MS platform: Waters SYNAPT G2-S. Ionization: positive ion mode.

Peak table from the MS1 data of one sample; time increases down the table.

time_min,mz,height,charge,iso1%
12.37,830.914,1.1e3,-,-
12.37,586.591,9.7e2,3,86
12.37,547.297,9.0e2,3,87
12.37,579.018,7.7e2,3,92
12.37,779.442,7.6e2,2,84
12.37,751.349,6.9e2,-,-
12.37,597.311,6.6e2,-,-
12.37,521.970,6.2e2,-,-
12.37,631.289,6.1e2,-,-
12.37,610.616,6.0e2,3,147
12.37,596.643,5.9e2,-,-
12.37,605.988,5.4e2,3,175
12.37,554.991,5.4e2,-,-
12.37,582.635,4.2e2,-,-
12.37,226.160,3.8e2,-,-
12.43,541.969,1.4e3,3,70
12.43,547.290,1.3e3,3,59
12.43,595.947,1.2e3,3,120
12.43,625.629,1.2e3,-,-
12.43,581.271,1.2e3,3,89
12.43,838.399,1.2e3,2,85
12.43,576.644,1.1e3,3,104
12.43,566.596,9.6e2,3,59
12.43,601.271,9.5e2,3,92
12.43,551.318,9.3e2,3,68
12.43,576.280,9.3e2,-,-
12.43,575.947,8.3e2,3,56
12.43,561.272,8.2e2,3,99
12.43,655.314,7.2e2,-,-
12.43,581.969,7.2e2,-,-
12.43,756.386,7.0e2,2,78
12.43,540.315,6.9e2,-,-
12.43,566.329,6.2e2,-,-
12.43,536.643,6.2e2,3,106
12.43,749.440,5.7e2,-,-
12.43,801.455,5.2e2,-,-
12.43,546.594,4.6e2,3,99
12.43,178.134,4.6e2,-,-
12.43,822.422,4.3e2,-,-
12.43,635.317,4.1e2,-,-
12.43,567.289,4.1e2,3,110
12.43,793.971,4.0e2,-,-
12.43,710.924,4.0e2,-,-
12.43,549.191,3.7e2,-,-
12.43,480.830,3.4e2,-,-
12.43,150.977,3.1e2,-,-
12.43,557.243,3.0e2,-,-
12.51,772.360,1.7e3,2,76
12.51,786.387,1.6e3,2,95
12.51,808.403,1.3e3,2,80
12.51,830.411,1.2e3,2,70
12.51,735.418,8.7e2,2,143
12.51,757.432,8.6e2,2,93
12.51,610.960,7.9e2,3,156
12.51,527.292,7.4e2,3,74
12.51,721.388,6.7e2,-,-
12.51,619.970,6.5e2,-,-
12.51,800.412,6.3e2,2,128
12.51,532.952,5.7e2,-,-
12.51,743.407,5.5e2,-,-
12.51,381.108,5.3e2,-,-
12.51,572.256,5.3e2,-,-
12.51,705.419,4.8e2,2,122
12.51,771.959,4.8e2,-,-
12.51,463.274,4.6e2,-,-
12.51,712.361,4.6e2,-,-
12.51,677.867,4.5e2,-,-
12.51,621.274,4.1e2,-,-
12.51,824.374,3.9e2,-,-
12.57,764.373,1.8e3,2,64
12.57,123.092,1.8e3,-,-
12.57,794.373,1.6e3,2,84
12.57,728.335,1.6e3,2,60
12.57,713.404,1.4e3,2,72
12.57,750.348,1.3e3,2,69
12.57,333.094,1.2e3,-,-
12.57,698.333,1.1e3,1,52
12.57,699.381,1.0e3,-,-
12.57,758.334,9.6e2,-,-
12.57,683.403,7.0e2,-,-
12.57,765.421,6.7e2,-,-
12.57,802.358,6.1e2,-,-
12.57,761.568,5.6e2,-,-
12.57,218.108,4.9e2,-,-
12.57,661.894,4.6e2,-,-
12.57,778.904,4.5e2,-,-
12.57,846.394,4.2e2,2,105
12.57,714.307,4.1e2,-,-
12.57,775.911,3.5e2,-,-
12.57,721.896,2.8e2,-,-
12.57,665.297,2.8e2,-,-
12.65,691.389,1.5e3,2,58
12.65,720.348,1.4e3,2,72
12.65,706.322,1.3e3,2,76
12.65,603.338,1.1e3,2,60
12.65,625.355,1.1e3,2,89
12.65,742.358,1.1e3,2,94
12.65,684.308,1.0e3,2,89
12.65,581.329,9.6e2,-,-
12.65,669.380,9.5e2,2,108
